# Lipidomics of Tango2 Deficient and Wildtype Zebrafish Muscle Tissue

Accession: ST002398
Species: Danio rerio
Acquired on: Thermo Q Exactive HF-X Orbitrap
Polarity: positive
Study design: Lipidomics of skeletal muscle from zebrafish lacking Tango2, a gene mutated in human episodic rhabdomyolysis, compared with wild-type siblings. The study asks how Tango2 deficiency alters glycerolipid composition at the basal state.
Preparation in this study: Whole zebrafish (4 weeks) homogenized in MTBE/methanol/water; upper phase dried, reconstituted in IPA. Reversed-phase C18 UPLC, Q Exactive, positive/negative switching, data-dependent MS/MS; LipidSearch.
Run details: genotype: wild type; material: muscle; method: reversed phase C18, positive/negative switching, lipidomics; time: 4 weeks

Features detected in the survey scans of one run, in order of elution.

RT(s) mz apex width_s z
446 218.870 5.5e6 8 -
446 1246.533 5.3e6 13 1
446 723.600 3.1e6 22 1
446 413.284 2.7e6 15 -
447 587.386 2.4e7 12 1
447 363.268 1.8e7 15 1
447 571.412 1.0e7 18 1
447 203.143 6.5e6 15 -
447 606.449 4.2e6 12 1
447 361.252 3.1e6 8 -
447 603.361 3.0e6 11 -
447 485.341 3.0e6 12 -
447 1296.750 2.9e6 11 1
447 459.325 2.9e6 12 -
447 283.205 2.3e6 7 -
447 349.252 2.2e6 12 -
449 595.472 2.6e7 12 1
449 625.410 1.1e7 11 1
449 758.476 6.7e6 9 1
449 1608.815 5.1e6 12 1
449 642.437 4.3e6 9 1
449 637.306 4.0e6 19 1
449 580.434 3.7e6 12 1
449 617.456 3.3e6 11 1
450 1018.468 2.4e6 18 1
451 764.523 3.5e7 15 1
451 751.620 8.6e6 11 1
453 997.373 6.3e6 15 1
453 981.398 5.6e6 18 1
453 1293.457 3.0e6 14 1
454 1309.436 2.7e6 12 1
454 365.305 2.4e6 8 -
455 784.526 3.2e6 8 1
457 848.520 1.1e7 12 1
457 623.386 3.8e6 11 1
457 549.409 3.3e6 11 1
458 568.428 4.0e6 14 1
458 832.547 3.6e6 12 1
458 326.342 2.9e6 10 -
458 864.495 2.3e6 10 1
461 734.476 1.3e7 11 1
461 593.457 8.7e6 11 1
462 838.537 2.6e6 14 1
462 554.441 2.2e6 11 1
464 553.895 7.3e6 11 2
464 645.488 2.6e6 17 1
465 806.532 2.9e7 8 1
465 1106.783 7.9e6 11 1
465 1500.625 4.4e6 11 1
465 463.379 2.8e6 10 1
465 368.235 2.6e6 10 -
466 814.538 2.4e7 10 1
466 738.507 9.7e6 27 1
466 751.621 6.4e6 10 1
466 876.558 4.2e6 11 1
466 700.490 4.2e6 12 1
466 666.601 4.2e6 68 1
466 892.583 3.4e6 8 1
468 808.546 2.9e7 11 1
468 853.613 3.2e6 11 -
469 1604.071 2.5e7 8 1
469 840.494 1.7e7 11 1
469 765.447 5.9e6 11 1
469 1554.054 3.4e6 17 1
471 726.507 4.9e7 18 1
471 784.491 2.5e7 12 1
472 643.472 1.2e7 11 1
472 748.491 2.2e6 15 -
473 806.471 2.4e6 8 -
475 714.506 7.6e6 25 1
475 218.864 5.5e6 15 -
475 758.531 3.8e6 18 1
475 1575.430 3.1e6 141 -
475 844.549 2.7e6 15 -
475 824.575 2.5e6 6 -
476 774.505 1.1e7 18 1
476 1353.373 3.6e6 107 -
476 1504.040 3.5e6 10 1
476 864.550 3.2e6 8 -
476 843.474 2.3e6 6 -
477 784.546 4.1e7 14 1
477 1580.068 1.7e7 11 1
479 816.495 3.4e7 11 1
479 1530.055 2.0e7 10 1
479 1562.086 7.0e6 8 1
479 1578.049 6.8e6 7 1
479 1427.392 4.0e6 151 1
479 500.313 3.6e6 11 -
479 1501.411 3.3e6 472 -
479 1652.066 3.3e6 8 1
479 518.324 3.2e6 14 -
479 790.477 2.9e6 10 -
479 987.456 2.9e6 10 -
479 725.472 2.4e6 11 -
479 1592.063 2.3e6 12 -
480 1630.086 5.6e7 8 1
480 890.508 1.3e7 10 1
480 741.448 1.1e7 11 1
480 1704.104 9.9e6 8 1
480 868.583 6.6e6 12 1
